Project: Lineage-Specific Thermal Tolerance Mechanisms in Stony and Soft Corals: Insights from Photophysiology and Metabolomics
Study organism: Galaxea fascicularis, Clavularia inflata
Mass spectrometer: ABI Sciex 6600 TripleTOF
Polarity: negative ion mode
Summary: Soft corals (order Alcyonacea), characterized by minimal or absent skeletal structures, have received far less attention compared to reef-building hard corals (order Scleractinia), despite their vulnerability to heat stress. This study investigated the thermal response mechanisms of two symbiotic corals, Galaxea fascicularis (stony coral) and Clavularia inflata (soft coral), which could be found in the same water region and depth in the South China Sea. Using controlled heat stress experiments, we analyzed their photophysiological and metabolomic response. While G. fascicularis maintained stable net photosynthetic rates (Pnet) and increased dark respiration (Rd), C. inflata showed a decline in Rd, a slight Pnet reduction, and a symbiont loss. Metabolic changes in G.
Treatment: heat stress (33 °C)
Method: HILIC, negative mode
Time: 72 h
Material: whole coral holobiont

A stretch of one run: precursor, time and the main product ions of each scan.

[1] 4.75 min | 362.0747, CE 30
59.013(490) / 72.994(999) / 124.005(947) / 159.030(268)

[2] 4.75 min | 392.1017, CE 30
85.024(999)

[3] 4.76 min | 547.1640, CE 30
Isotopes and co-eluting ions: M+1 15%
247.058(70) / 367.105(999)

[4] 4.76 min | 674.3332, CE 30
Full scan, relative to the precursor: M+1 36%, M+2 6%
556.269(27) / 630.298(43) / 630.318(43) / 674.335(999)

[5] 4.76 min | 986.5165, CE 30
986.511(999) / 986.543(407) / 986.586(148)

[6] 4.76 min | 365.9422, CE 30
42.002(56) / 44.998(35) / 84.013(71) / 85.027(119) / 89.020(114) / 101.026(52) / 113.026(357) / 114.022(119) / 125.029(231) / 126.022(232) / 142.053(185) / 143.033(226) / 144.034(413) / 156.034(516) / 168.029(201) / 186.049(481) / 204.056(270) / 216.057(417) / 246.069(999) / 276.074(615) / 306.088(693) / 306.110(45)

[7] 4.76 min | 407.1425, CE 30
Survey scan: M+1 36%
72.992(168) / 116.039(42) / 287.111(999)

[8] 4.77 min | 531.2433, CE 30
372.204(125) / 487.202(191) / 487.218(263) / 513.232(98) / 531.241(999)

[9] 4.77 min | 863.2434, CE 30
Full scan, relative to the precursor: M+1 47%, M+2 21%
769.250(69) / 787.255(63) / 845.236(29) / 863.247(999)

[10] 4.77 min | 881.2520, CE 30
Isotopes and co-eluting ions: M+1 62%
610.172(582) / 610.210(83) / 881.258(999)

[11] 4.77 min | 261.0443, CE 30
59.014(999)

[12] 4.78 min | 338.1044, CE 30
158.047(999) / 248.975(525) / 248.993(165)

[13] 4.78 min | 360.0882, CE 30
59.016(679) / 89.026(442) / 202.029(148) / 216.998(613) / 218.007(999)

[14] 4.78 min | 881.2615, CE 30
863.288(82) / 881.257(999)

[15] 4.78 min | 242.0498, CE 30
61.989(999)

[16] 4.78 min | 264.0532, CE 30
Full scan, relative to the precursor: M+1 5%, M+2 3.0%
58.996(999)

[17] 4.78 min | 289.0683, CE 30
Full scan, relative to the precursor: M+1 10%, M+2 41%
61.992(999)

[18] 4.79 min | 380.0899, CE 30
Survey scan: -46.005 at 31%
72.993(745) / 295.053(999)

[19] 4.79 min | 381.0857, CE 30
45.001(181) / 59.014(276) / 72.993(999) / 141.010(534) / 381.082(527)

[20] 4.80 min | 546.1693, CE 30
366.106(999)

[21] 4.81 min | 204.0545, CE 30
59.014(999) / 60.017(275)

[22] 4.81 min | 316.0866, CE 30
61.989(999)

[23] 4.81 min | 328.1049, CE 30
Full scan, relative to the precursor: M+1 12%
46.996(211) / 61.986(970) / 89.025(194) / 100.037(205) / 146.026(620) / 148.044(999)

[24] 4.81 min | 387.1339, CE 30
59.013(999)

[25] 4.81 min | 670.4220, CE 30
626.373(62) / 626.403(358) / 670.422(999)

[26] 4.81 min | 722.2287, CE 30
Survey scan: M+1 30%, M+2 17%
722.203(666) / 722.241(999) / 722.257(916)

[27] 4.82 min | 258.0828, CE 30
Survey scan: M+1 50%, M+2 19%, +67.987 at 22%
61.987(568) / 116.073(999)

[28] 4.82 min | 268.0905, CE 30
61.991(999) / 180.083(568)

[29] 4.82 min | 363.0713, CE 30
72.993(999)

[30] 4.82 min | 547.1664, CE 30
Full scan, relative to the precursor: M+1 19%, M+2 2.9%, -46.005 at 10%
367.102(999)

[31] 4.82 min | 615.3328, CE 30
597.299(999)

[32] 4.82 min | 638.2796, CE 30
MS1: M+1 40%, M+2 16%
128.033(202) / 185.050(104) / 638.277(999)

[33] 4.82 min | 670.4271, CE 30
626.376(70) / 626.406(146) / 670.422(999)

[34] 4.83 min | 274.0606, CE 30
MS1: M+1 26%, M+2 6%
61.988(77) / 116.070(999)

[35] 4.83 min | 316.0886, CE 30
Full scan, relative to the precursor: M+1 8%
61.989(999)

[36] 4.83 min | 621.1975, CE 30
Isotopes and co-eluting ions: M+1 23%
367.106(743) / 441.140(999) / 441.167(154)

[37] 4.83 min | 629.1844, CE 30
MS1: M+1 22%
349.095(964) / 375.091(999) / 629.188(862)

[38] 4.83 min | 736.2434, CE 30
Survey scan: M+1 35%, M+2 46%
626.284(136) / 626.307(34) / 658.265(280) / 733.908(148) / 736.249(999)

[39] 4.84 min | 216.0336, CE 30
59.014(49) / 74.992(999) / 84.937(295) / 100.933(193)

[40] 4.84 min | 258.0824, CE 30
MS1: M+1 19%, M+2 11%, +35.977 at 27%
61.989(219) / 116.072(999) / 198.059(261)

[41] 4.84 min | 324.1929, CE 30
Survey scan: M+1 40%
82.031(318) / 126.018(999) / 144.028(356) / 209.126(429) / 253.086(257)

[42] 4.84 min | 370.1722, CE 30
116.070(999) / 207.067(200) / 310.095(163)

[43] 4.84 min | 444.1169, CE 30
138.054(557) / 168.062(999) / 202.053(505) / 246.045(465) / 384.113(581) / 400.228(474) / 414.236(483)

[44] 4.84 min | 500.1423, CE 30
138.061(354) / 168.063(520) / 168.078(390) / 202.056(999) / 410.130(610)

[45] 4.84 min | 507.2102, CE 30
125.026(170) / 134.047(264) / 253.094(999) / 444.242(160) / 507.208(943)

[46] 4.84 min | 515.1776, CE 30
61.993(12) / 187.037(5) / 238.969(12) / 279.092(33) / 423.128(115) / 515.175(999)

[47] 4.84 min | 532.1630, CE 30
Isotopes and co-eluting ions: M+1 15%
61.989(999)

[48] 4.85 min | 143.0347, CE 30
59.015(999)

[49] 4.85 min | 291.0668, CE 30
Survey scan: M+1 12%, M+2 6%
59.013(999) / 212.946(474)

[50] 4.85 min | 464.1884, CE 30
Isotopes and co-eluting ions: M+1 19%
168.075(207) / 210.088(999) / 367.118(43)

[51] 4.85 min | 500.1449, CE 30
61.987(93) / 168.068(999) / 246.063(93)

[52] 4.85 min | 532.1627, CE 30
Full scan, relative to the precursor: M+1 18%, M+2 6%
61.989(999)

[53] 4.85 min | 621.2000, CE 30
367.100(255) / 441.143(999)

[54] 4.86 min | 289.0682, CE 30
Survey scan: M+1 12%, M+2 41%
189.039(999)

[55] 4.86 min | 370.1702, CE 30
116.074(999) / 207.068(130) / 310.096(359)

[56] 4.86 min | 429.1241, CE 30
61.988(112) / 72.992(999) / 131.035(81)

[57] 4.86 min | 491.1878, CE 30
60.993(42) / 237.091(999) / 441.136(75)

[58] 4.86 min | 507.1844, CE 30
71.016(60) / 134.047(999) / 235.112(44) / 253.092(739) / 305.157(50) / 400.222(114)

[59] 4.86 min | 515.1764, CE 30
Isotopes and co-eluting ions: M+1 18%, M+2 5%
279.091(9) / 373.040(21) / 423.129(94) / 513.539(12) / 515.178(999)

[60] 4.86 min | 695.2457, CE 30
441.145(999) / 515.164(365)

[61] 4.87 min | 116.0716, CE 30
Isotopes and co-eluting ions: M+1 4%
99.928(999)

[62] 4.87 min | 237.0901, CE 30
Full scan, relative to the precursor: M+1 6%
61.987(76) / 79.958(286) / 158.962(999) / 176.976(43) / 237.089(320)

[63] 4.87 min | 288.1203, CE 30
172.112(999)
